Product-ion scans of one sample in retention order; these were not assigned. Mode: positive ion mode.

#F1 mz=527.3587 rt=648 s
{"mz_values": [524.606,250.105,249.114,208.103,207.101,190.902,165.089], "intensity_values": [14,5,20,11,100,7,9]}

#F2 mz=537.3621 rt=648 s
{"mz_values": [535.376,489.806,381.802,336.801,299.307,282.277,203.054], "intensity_values": [100,8,5,8,8,24,11]}

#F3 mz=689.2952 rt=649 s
{"mz_values": [686.444,686.109,523.386,522.386,521.382,377.268,355.284,349.234,327.250,190.903], "intensity_values": [4,3,3,27,100,9,17,6,6,5]}

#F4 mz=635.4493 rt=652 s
{"mz_values": [635.450,633.452,493.341,492.338,491.337,470.357,469.359,365.106,349.237,348.225,347.217,328.256,327.254,326.241,325.238,310.207,309.204,203.051,127.113,125.095,97.104], "intensity_values": [100,2,2,8,31,1,1,1,4,1,3,2,10,1,5,5,28,1,7,2,1]}

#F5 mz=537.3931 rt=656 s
{"mz_values": [537.391,535.391,426.799,381.801,336.805,318.796,283.284,282.279,272.102,207.100,203.056], "intensity_values": [100,4,3,2,2,3,4,8,3,3,5]}

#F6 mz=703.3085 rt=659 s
{"mz_values": [538.397,537.401,536.399,535.396,391.284,370.303,369.298,365.108,363.252,355.284,351.216,341.269,203.055,190.899], "intensity_values": [2,7,29,100,6,3,9,9,3,8,3,6,3,2]}

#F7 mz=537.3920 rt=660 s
{"mz_values": [537.392,535.394,535.323,471.791,426.789,381.798,369.297,354.813,336.800,299.306,282.280,208.106,203.053], "intensity_values": [100,16,6,4,5,5,5,5,4,4,17,4,11]}

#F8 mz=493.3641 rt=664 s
{"mz_values": [493.366,426.801,354.813,336.806,318.790], "intensity_values": [100,21,20,28,20]}

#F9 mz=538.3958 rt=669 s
{"mz_values": [538.395,536.610,535.320,426.792,381.799,283.285,282.282,281.299,203.050], "intensity_values": [100,50,9,10,15,10,18,9,10]}

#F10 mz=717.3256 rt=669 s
{"mz_values": [551.419,550.417,549.413,405.298,383.316,377.268,356.288,355.285,155.143], "intensity_values": [7,32,100,4,7,8,2,12,4]}

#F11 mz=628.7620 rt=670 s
{"mz_values": [628.760,505.336,157.103,118.086,101.072], "intensity_values": [100,7,7,9,23]}

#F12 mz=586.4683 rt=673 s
{"mz_values": [558.024,550.404,549.413,531.378,530.378,475.319,474.314,418.251,384.319,383.314,357.290,356.289,355.284,327.256,183.177,155.142,137.133,127.112,95.085], "intensity_values": [2,2,11,2,4,3,9,2,16,60,3,18,100,6,2,22,5,17,3]}

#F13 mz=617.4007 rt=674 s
{"mz_values": [558.017,550.416,549.412,540.007,524.234,523.225,522.224,521.224,477.991,475.999,457.982,455.982,415.972,413.972,393.972,383.317,377.266,355.283,353.960,351.951,335.069,334.068,333.067,331.957,315.056,155.140], "intensity_values": [11,27,100,58,5,20,19,61,16,14,6,7,10,7,15,8,11,12,4,5,14,5,54,5,5,5]}

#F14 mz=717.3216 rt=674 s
{"mz_values": [551.420,550.418,549.412,405.298,383.317,377.267,356.286,355.283], "intensity_values": [7,38,100,5,8,8,3,11]}

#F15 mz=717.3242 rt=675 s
{"mz_values": [663.486,552.435,551.418,550.414,549.413,405.300,383.318,377.264,355.282], "intensity_values": [3,3,10,37,100,5,7,8,12]}

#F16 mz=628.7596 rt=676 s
{"mz_values": [628.759,380.240,101.069], "intensity_values": [100,5,15]}

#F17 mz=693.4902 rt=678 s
{"mz_values": [693.492,635.443,551.393,550.383,549.374,549.315,527.399,328.256,327.255,309.199,163.097,127.113,127.092,109.103], "intensity_values": [100,2,2,11,21,2,3,5,14,1,1,5,2,2]}

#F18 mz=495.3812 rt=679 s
{"mz_values": [495.384,493.360], "intensity_values": [100,20]}

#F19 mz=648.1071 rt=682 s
{"mz_values": [648.104,389.249], "intensity_values": [100,6]}

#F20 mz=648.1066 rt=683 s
{"mz_values": [648.108,505.341,467.309,447.297,438.794,380.259,365.106,337.100], "intensity_values": [100,6,3,5,5,3,5,3]}

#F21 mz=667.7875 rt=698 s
{"mz_values": [667.786,651.769,496.320,438.288,380.240,351.221], "intensity_values": [100,7,5,5,5,5]}

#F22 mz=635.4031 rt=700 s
{"mz_values": [633.454,579.451,578.448,577.446,405.296,384.321,383.316,155.143,82.944,80.948], "intensity_values": [8,9,32,100,14,8,18,6,9,28]}

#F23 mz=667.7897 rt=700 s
{"mz_values": [667.786,651.772,505.335,496.831,438.285,409.268,353.267,313.202], "intensity_values": [100,4,3,4,3,6,4,3]}

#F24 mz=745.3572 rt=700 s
{"mz_values": [579.450,578.448,577.445,406.296,405.298,384.322,383.315,155.142], "intensity_values": [9,41,100,7,13,3,16,6]}

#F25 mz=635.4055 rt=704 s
{"mz_values": [633.460,579.456,578.449,577.444,433.326,405.299,383.321,82.945,80.948], "intensity_values": [6,8,40,100,5,8,8,5,20]}

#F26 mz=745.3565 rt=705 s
{"mz_values": [680.473,679.475,579.448,578.446,577.443,411.350,406.303,405.297,384.317,383.317,377.267,355.282,269.222,155.146], "intensity_values": [4,6,6,38,100,3,4,10,5,11,2,3,2,4]}

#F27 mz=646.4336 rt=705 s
{"mz_values": [579.453,578.444,577.445,433.328,411.351,405.294,384.320,383.316,155.144], "intensity_values": [12,40,100,5,4,14,4,22,4]}

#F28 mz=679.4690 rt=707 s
{"mz_values": [679.467,677.537,677.487,677.415,677.115,676.520,665.459,664.454,663.453,609.413,608.392,607.393,553.332,552.335,551.332,496.274,495.270,440.202,439.207], "intensity_values": [18,9,7,5,5,4,6,31,73,6,36,100,6,38,85,21,67,4,10]}

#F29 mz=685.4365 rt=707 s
{"mz_values": [685.436], "intensity_values": [100]}

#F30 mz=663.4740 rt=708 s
{"mz_values": [663.477,609.403,608.393,607.391,553.341,552.330,551.328,520.369,519.368,498.394,497.380,497.275,496.271,495.267,491.335,440.210,439.201,400.266,384.146,383.140,377.265,355.285,350.241,349.236,337.238,328.255,327.255,310.205,309.202,233.177,127.110], "intensity_values": [88,8,24,47,5,30,85,2,5,2,3,5,32,100,5,7,22,2,3,5,12,11,3,10,14,2,15,3,11,2,9]}

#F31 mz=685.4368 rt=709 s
{"mz_values": [685.437], "intensity_values": [100]}

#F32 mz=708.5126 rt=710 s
{"mz_values": [705.792,705.457,665.459,664.458,663.455,610.398,609.401,608.396,607.392,553.341,552.338,551.330,497.274,496.271,495.266,440.208,439.203], "intensity_values": [3,3,11,45,96,2,8,42,100,6,32,99,4,23,60,3,10]}

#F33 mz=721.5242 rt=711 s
{"mz_values": [721.524,686.443,685.437,663.455,607.390,579.414,578.409,577.409,555.427,551.331,550.382,549.378,495.270,356.286,355.285,328.259,327.254,155.142,127.112], "intensity_values": [100,11,80,2,2,2,9,26,2,4,3,12,3,2,10,2,9,3,9]}

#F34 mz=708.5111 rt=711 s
{"mz_values": [706.564,706.142,705.535,686.789,686.124,665.470,664.460,663.453,609.390,608.398,607.394,553.333,552.332,551.330,497.267,496.272,495.268,439.203,172.982], "intensity_values": [6,5,6,5,10,11,35,88,8,36,92,8,32,100,6,29,84,22,6]}

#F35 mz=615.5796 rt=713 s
{"mz_values": [615.581,615.486], "intensity_values": [100,4]}

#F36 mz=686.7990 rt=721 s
{"mz_values": [686.798,683.432,616.499,615.498,559.531,467.313,438.285,409.769,389.243], "intensity_values": [100,3,6,8,3,4,3,4,3]}

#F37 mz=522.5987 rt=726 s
{"mz_values": [522.599,522.505], "intensity_values": [100,3]}

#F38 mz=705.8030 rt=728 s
{"mz_values": [705.801,703.545,690.462,641.514,475.303,417.238,351.252,158.964], "intensity_values": [100,14,16,6,5,10,6,7]}

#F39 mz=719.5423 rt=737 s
{"mz_values": [719.545,576.431,575.432,548.404,547.397,403.268,383.312,381.300,377.268,375.246,366.271,365.271,355.281,353.268,339.245,338.238,337.232,155.145,127.112], "intensity_values": [100,3,10,3,19,3,2,3,2,2,3,10,4,2,2,2,5,3,2]}

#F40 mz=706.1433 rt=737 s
{"mz_values": [706.146,704.550,703.542,467.821,467.319,99.081], "intensity_values": [100,15,20,6,6,5]}

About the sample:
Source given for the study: food metagenome
Acquired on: maXis
Study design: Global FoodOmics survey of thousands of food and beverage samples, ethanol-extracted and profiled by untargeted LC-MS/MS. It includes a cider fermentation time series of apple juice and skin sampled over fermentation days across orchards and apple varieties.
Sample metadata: extract: ethanol-water; material: food; method: C18 reverse phase, positive ESI, maXis Impact HD
Dataset: GFOP - Food - Plate1-26;28
